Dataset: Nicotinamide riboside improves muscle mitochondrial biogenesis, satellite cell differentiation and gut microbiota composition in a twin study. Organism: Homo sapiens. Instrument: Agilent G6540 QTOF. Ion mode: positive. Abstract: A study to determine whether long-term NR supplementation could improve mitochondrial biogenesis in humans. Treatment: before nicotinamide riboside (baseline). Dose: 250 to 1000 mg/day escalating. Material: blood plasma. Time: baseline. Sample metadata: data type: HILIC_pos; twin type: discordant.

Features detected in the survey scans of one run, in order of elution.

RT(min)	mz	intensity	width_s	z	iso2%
5.69	133.983	4.6e2	6	-	-
5.69	181.135	3.9e2	4	-	-
5.69	160.097	3.8e2	5	-	-
5.70	243.287	8.1e2	4	-	-
5.70	209.137	6.5e2	8	-	-
5.70	111.055	5.3e2	4	-	-
5.70	127.050	4.3e2	5	-	-
5.71	56.049	1.1e3	6	-	-
5.71	384.346	6.6e2	7	-	-
5.71	189.087	5.3e2	4	-	-
5.71	235.131	4.6e2	4	-	-
5.71	212.175	4.4e2	7	-	-
5.71	187.058	4.4e2	3	-	-
5.71	322.283	4.1e2	7	-	-
5.71	381.340	4.0e2	6	-	-
5.72	139.049	5.9e2	9	-	-
5.72	123.054	5.3e2	6	-	-
5.72	210.162	4.5e2	3	-	-
5.73	139.123	1.1e3	4	-	-
5.73	203.103	7.9e2	7	-	-
5.73	395.357	7.7e2	6	-	-
5.73	784.523	6.9e2	6	-	-
5.73	226.180	4.5e2	4	-	-
5.73	146.082	3.8e2	4	-	-
5.74	208.133	8.1e2	42	-	-
5.74	513.419	5.2e2	15	-	-
5.75	203.139	1.0e3	2	-	-
5.75	80.948	6.2e2	12	-	-
5.75	708.503	5.0e2	13	-	-
5.75	243.206	4.1e2	15	-	-
5.76	148.097	6.6e2	14	-	-
5.76	173.082	6.1e2	5	-	-
5.76	283.174	5.2e2	4	-	-
5.76	251.149	4.2e2	11	-	-
5.77	212.147	9.9e2	21	-	-
5.77	129.102	7.6e2	28	-	-
5.77	213.195	3.9e2	3	-	-
5.78	136.049	1.6e3	3	-	-
5.78	239.149	1.1e3	7	-	-
5.78	176.040	7.6e2	2	-	-
5.78	195.185	6.0e2	5	-	-
5.78	158.155	5.0e2	9	-	-
5.78	145.075	4.9e2	20	-	-
5.78	541.447	4.3e2	11	-	-
5.80	159.112	7.3e2	3	-	-
5.80	196.127	5.5e2	13	-	-
5.80	259.092	4.3e2	4	-	-
5.81	425.366	5.8e2	13	-	-
5.81	436.336	4.5e2	7	-	-
5.81	242.224	4.3e2	3	-	-
5.82	212.103	7.8e2	4	-	-
5.82	210.159	4.1e2	7	-	-
5.82	141.066	4.1e2	10	-	-
5.83	146.080	4.9e2	9	-	-
5.84	157.170	1.7e3	27	-	-
5.84	272.234	5.7e2	22	-	-
5.84	229.198	5.7e2	13	-	-
5.84	428.387	5.2e2	9	-	-
5.84	182.986	4.0e2	6	-	-
5.85	133.074	1.6e3	4	-	-
5.85	427.388	9.3e2	3	-	-
5.85	171.078	7.0e2	4	-	-
5.85	185.128	5.2e2	9	-	-
5.86	86.060	1.3e3	3	-	-
5.86	149.023	6.0e2	8	-	-
5.86	416.146	5.3e2	4	-	-
5.86	176.102	4.4e2	7	-	-
5.86	363.309	4.3e2	18	-	-
5.87	180.087	8.3e2	15	-	-
5.87	167.014	6.9e2	9	-	-
5.87	211.105	6.4e2	4	-	-
5.87	110.026	6.3e2	2	-	-
5.87	142.097	6.1e2	12	-	-
5.87	187.057	4.6e2	11	-	-
5.88	226.160	8.1e2	9	-	-
5.88	251.185	7.1e2	31	-	-
5.88	336.315	5.2e2	4	-	-
5.88	351.330	4.7e2	9	-	-
5.88	295.215	4.2e2	4	-	-
5.88	410.345	4.1e2	7	-	-
5.88	266.223	3.7e2	15	-	-
5.89	556.442	9.1e2	41	-	-
5.89	112.039	5.3e2	4	-	-
5.89	183.113	4.6e2	6	-	-
5.89	156.113	4.4e2	9	-	-
5.90	198.088	1.6e3	2	-	-
5.90	227.174	7.7e2	17	-	-
5.90	436.344	4.6e2	15	-	-
5.90	155.118	4.4e2	7	-	-
5.91	173.030	1.2e3	4	-	-
5.91	246.144	5.8e2	5	-	-
5.91	319.285	3.9e2	13	-	-
5.92	147.113	2.1e3	5	-	-
5.92	322.287	4.8e2	14	-	-
5.92	151.048	3.8e2	4	-	-
5.93	193.143	1.1e3	4	-	-
5.93	383.396	6.7e2	9	-	-
5.93	708.507	5.8e2	9	-	-
5.94	316.323	6.8e2	7	-	-
5.94	428.336	6.1e2	20	-	-
